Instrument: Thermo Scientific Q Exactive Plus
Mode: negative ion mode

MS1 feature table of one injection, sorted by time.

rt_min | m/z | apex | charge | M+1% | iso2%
0.85 | 231.0515 | 9.0e5 | - | - | -
0.85 | 246.0625 | 8.8e5 | - | - | -
0.85 | 194.9974 | 8.7e5 | - | - | -
0.85 | 230.0675 | 8.7e5 | - | - | -
0.85 | 332.1471 | 8.6e5 | - | - | -
0.85 | 289.0937 | 8.5e5 | - | - | -
0.85 | 230.0311 | 8.5e5 | - | - | -
0.85 | 260.0240 | 8.4e5 | - | - | -
0.85 | 257.0786 | 8.3e5 | - | - | -
0.85 | 357.1414 | 8.3e5 | - | - | -
0.85 | 291.0728 | 8.1e5 | - | - | -
0.85 | 273.0738 | 7.9e5 | - | - | -
0.85 | 277.0571 | 7.8e5 | - | - | -
0.85 | 219.0515 | 7.8e5 | - | - | -
0.85 | 426.1264 | 7.7e5 | - | - | -
0.85 | 307.0679 | 7.6e5 | - | - | -
0.85 | 351.0944 | 7.5e5 | - | - | -
0.85 | 227.0676 | 7.4e5 | - | - | -
0.85 | 258.0630 | 7.3e5 | - | - | -
0.85 | 273.0626 | 7.3e5 | - | - | -
0.85 | 233.0672 | 7.1e5 | - | - | -
0.85 | 304.0684 | 7.0e5 | - | - | -
0.85 | 171.0416 | 6.8e5 | - | - | -
0.85 | 245.0672 | 6.8e5 | - | - | -
0.85 | 275.0416 | 6.8e5 | - | - | -
0.85 | 350.1103 | 6.8e5 | - | - | -
0.85 | 232.0831 | 6.6e5 | - | - | -
0.85 | 293.0887 | 6.5e5 | - | - | -
0.85 | 276.0733 | 6.5e5 | - | - | -
0.85 | 359.1580 | 6.5e5 | - | - | -
0.85 | 279.0728 | 6.4e5 | - | - | -
0.85 | 231.1356 | 6.4e5 | - | - | -
0.85 | 244.1309 | 6.3e5 | - | - | -
0.85 | 275.0784 | 6.2e5 | - | - | -
0.85 | 513.1468 | 6.2e5 | - | - | -
0.85 | 346.1627 | 6.1e5 | - | - | -
0.85 | 217.1200 | 5.9e5 | - | - | -
0.85 | 203.1043 | 5.8e5 | - | - | -
0.85 | 201.0409 | 5.7e5 | - | - | -
0.85 | 234.0625 | 5.6e5 | - | - | -
0.85 | 185.0936 | 5.6e5 | - | - | -
0.85 | 333.1312 | 5.4e5 | - | - | -
0.85 | 424.1109 | 5.4e5 | - | - | -
0.85 | 322.1148 | 5.3e5 | - | - | -
0.85 | 228.0997 | 5.3e5 | - | - | -
0.85 | 301.1048 | 5.3e5 | - | - | -
0.85 | 449.1305 | 5.3e5 | - | - | -
0.85 | 415.1471 | 5.2e5 | - | - | -
0.85 | 263.0779 | 5.0e5 | - | - | -
0.85 | 319.0689 | 4.8e5 | - | - | -
0.85 | 457.1214 | 4.8e5 | - | - | -
0.85 | 276.1096 | 4.8e5 | - | - | -
0.85 | 377.1095 | 4.7e5 | - | - | -
0.85 | 152.0236 | 4.6e5 | - | - | -
0.85 | 187.0728 | 4.6e5 | - | - | -
0.85 | 332.0997 | 4.4e5 | - | - | -
0.85 | 232.0469 | 4.3e5 | - | - | -
0.85 | 274.1415 | 4.3e5 | - | - | -
0.85 | 265.0935 | 4.3e5 | - | - | -
0.85 | 305.0526 | 4.3e5 | - | - | -
0.85 | 136.9915 | 4.2e5 | - | - | -
0.85 | 424.1474 | 4.1e5 | - | - | -
0.85 | 382.1365 | 4.1e5 | - | - | -
0.85 | 164.9867 | 4.0e5 | - | - | -
0.85 | 278.1250 | 4.0e5 | - | - | -
0.85 | 315.1207 | 4.0e5 | - | - | -
0.85 | 349.0534 | 3.9e5 | - | - | -
0.85 | 364.1263 | 3.7e5 | - | - | -
0.85 | 299.0893 | 3.6e5 | - | - | -
0.85 | 452.1415 | 3.6e5 | - | - | -
0.85 | 230.1152 | 3.6e5 | - | - | -
0.85 | 470.1526 | 3.5e5 | - | - | -
0.85 | 190.0363 | 3.4e5 | - | - | -
0.85 | 203.0567 | 3.2e5 | - | - | -
0.85 | 447.1739 | 3.2e5 | - | - | -
0.85 | 212.0570 | 3.2e5 | - | - | -
0.85 | 359.1104 | 3.1e5 | - | - | -
0.85 | 295.1043 | 3.0e5 | - | - | -
0.85 | 289.0576 | 3.0e5 | - | - | -
0.85 | 467.1406 | 3.0e5 | - | - | -
0.85 | 226.0728 | 3.0e5 | - | - | -
0.85 | 374.1572 | 2.9e5 | - | - | -
0.85 | 237.0987 | 2.8e5 | - | - | -
0.85 | 301.1523 | 2.8e5 | - | - | -
0.85 | 531.1582 | 2.8e5 | - | - | -
0.85 | 300.0733 | 2.8e5 | - | - | -
0.85 | 493.1691 | 2.8e5 | - | - | -
0.85 | 259.0467 | 2.5e5 | - | - | -
0.85 | 355.1256 | 2.5e5 | - | - | -
0.85 | 170.0463 | 2.4e5 | - | - | -
0.85 | 143.0465 | 2.3e5 | - | - | -
0.86 | 186.0412 | 1.0e6 | - | - | -
0.86 | 145.0145 | 9.9e5 | - | - | -
0.86 | 142.0512 | 8.7e5 | - | - | -
0.86 | 217.0360 | 8.6e5 | - | - | -
0.86 | 431.1203 | 4.3e5 | - | - | -
0.86 | 288.0819 | 2.0e5 | - | - | -
0.88 | 264.0285 | 3.7e5 | - | - | -
0.88 | 360.1786 | 2.1e5 | - | - | -
0.88 | 125.0246 | 1.9e5 | - | - | -
0.89 | 222.0235 | 3.9e5 | - | - | -
0.89 | 269.0885 | 3.4e5 | - | - | -
0.89 | 271.0831 | 1.8e5 | - | - | -
0.89 | 193.0182 | 1.2e5 | - | - | -
0.90 | 159.0302 | 9.7e5 | - | - | -
0.90 | 180.0306 | 9.1e5 | - | - | -
0.90 | 316.1521 | 5.9e5 | - | - | -
0.90 | 87.0452 | 3.7e5 | - | - | -
0.90 | 347.0028 | 3.5e5 | - | - | -
0.90 | 723.2938 | 3.2e5 | - | - | -
0.90 | 277.1198 | 2.8e5 | - | - | -
0.90 | 223.0288 | 2.3e5 | - | - | -
0.90 | 136.0407 | 2.3e5 | - | - | -
0.90 | 213.1249 | 2.2e5 | - | - | -
0.90 | 302.1729 | 2.0e5 | - | - | -
0.90 | 141.0197 | 1.4e5 | - | - | -
0.91 | 269.0673 | 1.0e6 | - | - | -
0.91 | 189.0409 | 9.3e5 | - | - | -
0.91 | 287.0891 | 8.7e5 | 1 | 18 | -
0.91 | 254.0676 | 8.0e5 | - | - | -
0.91 | 186.0776 | 6.7e5 | - | - | -
0.91 | 214.0727 | 6.6e5 | - | - | -
0.91 | 122.0250 | 6.2e5 | - | - | -
0.91 | 331.0081 | 5.4e5 | - | - | -
0.91 | 130.0513 | 5.3e5 | - | - | -
0.91 | 147.0666 | 5.2e5 | - | - | -
0.91 | 241.0836 | 5.1e5 | - | - | -
0.91 | 185.0098 | 5.0e5 | - | - | -
0.91 | 187.0252 | 4.8e5 | - | - | -
0.91 | 227.0567 | 3.9e5 | - | - | -
0.91 | 215.1406 | 3.9e5 | - | - | -
0.91 | 185.0459 | 3.8e5 | - | - | -
0.91 | 257.0676 | 3.8e5 | - | - | -
0.91 | 288.1572 | 3.4e5 | - | - | -
0.91 | 173.0459 | 3.3e5 | - | - | -
0.91 | 230.0133 | 2.3e5 | - | - | -
0.91 | 207.0879 | 2.1e5 | - | - | -
0.91 | 288.0731 | 2.1e5 | - | - | -
0.91 | 307.0095 | 2.0e5 | - | - | -
0.91 | 202.0185 | 2.0e5 | - | - | -
0.91 | 262.1302 | 1.9e5 | - | - | -
0.91 | 310.1516 | 1.6e5 | - | - | -
0.91 | 99.0453 | 1.6e5 | - | - | -
0.91 | 190.9524 | 1.6e5 | - | - | -
0.91 | 358.1991 | 1.4e5 | - | - | -
0.91 | 341.0886 | 1.2e5 | - | - | -
0.91 | 95.0140 | 1.0e5 | - | - | -
0.91 | 232.0291 | 9.7e4 | - | - | -
0.91 | 343.1041 | 9.5e4 | - | - | -
0.93 | 338.1100 | 9.6e5 | 1 | 13 | -
0.93 | 239.0680 | 8.4e5 | - | - | -
0.93 | 297.0834 | 6.0e5 | - | - | -
0.93 | 211.0729 | 5.4e5 | - | - | -
0.93 | 214.9969 | 3.4e5 | - | - | -
0.93 | 302.0287 | 3.2e5 | - | - | -
0.93 | 269.0537 | 2.8e5 | - | - | -
0.93 | 361.0895 | 2.4e5 | - | - | -
0.93 | 229.0723 | 2.2e5 | - | - | -
0.93 | 441.1257 | 1.9e5 | - | - | -
0.93 | 262.0396 | 1.8e5 | - | - | -
0.93 | 266.9685 | 1.5e5 | - | - | -
0.93 | 284.0779 | 1.4e5 | - | - | -
0.93 | 229.0125 | 1.4e5 | - | - | -
0.93 | 336.0500 | 1.3e5 | - | - | -
0.93 | 317.0284 | 1.3e5 | - | - | -
0.93 | 124.0406 | 1.2e5 | - | - | -
0.93 | 202.1090 | 1.2e5 | - | - | -
0.93 | 285.0622 | 1.2e5 | - | - | -
0.93 | 315.1681 | 1.2e5 | - | - | -
0.94 | 188.0933 | 8.5e5 | - | - | -
0.94 | 288.9975 | 8.4e5 | 1 | 12 | -
0.94 | 159.0666 | 8.0e5 | - | - | -
0.94 | 459.1366 | 3.4e5 | - | - | -
0.94 | 252.9526 | 2.3e5 | - | - | -
0.94 | 199.0617 | 2.3e5 | - | - | -
0.94 | 270.9867 | 2.2e5 | - | - | -
0.94 | 310.9584 | 1.5e5 | - | - | -
0.95 | 200.9812 | 3.3e5 | - | - | -
0.95 | 257.0286 | 3.0e5 | - | - | -
0.95 | 428.9850 | 1.8e5 | - | - | -
0.95 | 423.0937 | 1.8e5 | - | - | -
0.95 | 197.0461 | 1.8e5 | - | - | -
0.95 | 311.0891 | 1.4e5 | - | - | -
0.95 | 217.9713 | 1.4e5 | - | - | -
0.95 | 423.1154 | 1.3e5 | - | - | -
0.95 | 252.9432 | 1.2e5 | - | - | -
0.97 | 117.0149 | 6.8e5 | - | - | -
0.97 | 184.0619 | 6.4e5 | - | - | -
0.97 | 277.0869 | 2.1e5 | - | - | -
0.97 | 461.0030 | 1.9e5 | - | - | -
0.97 | 315.0732 | 1.7e5 | - | - | -
0.97 | 297.1099 | 1.2e5 | - | - | -
0.97 | 225.0772 | 1.1e5 | - | - | -
0.98 | 153.0326 | 5.2e5 | - | - | -
0.98 | 103.0402 | 4.4e5 | - | - | -
0.98 | 283.0942 | 3.4e5 | 1 | 12 | -
0.98 | 239.0567 | 2.4e5 | - | - | -
0.98 | 326.1252 | 2.2e5 | - | - | -
0.99 | 258.1465 | 3.6e5 | - | - | -
0.99 | 200.9868 | 1.2e5 | - | - | -
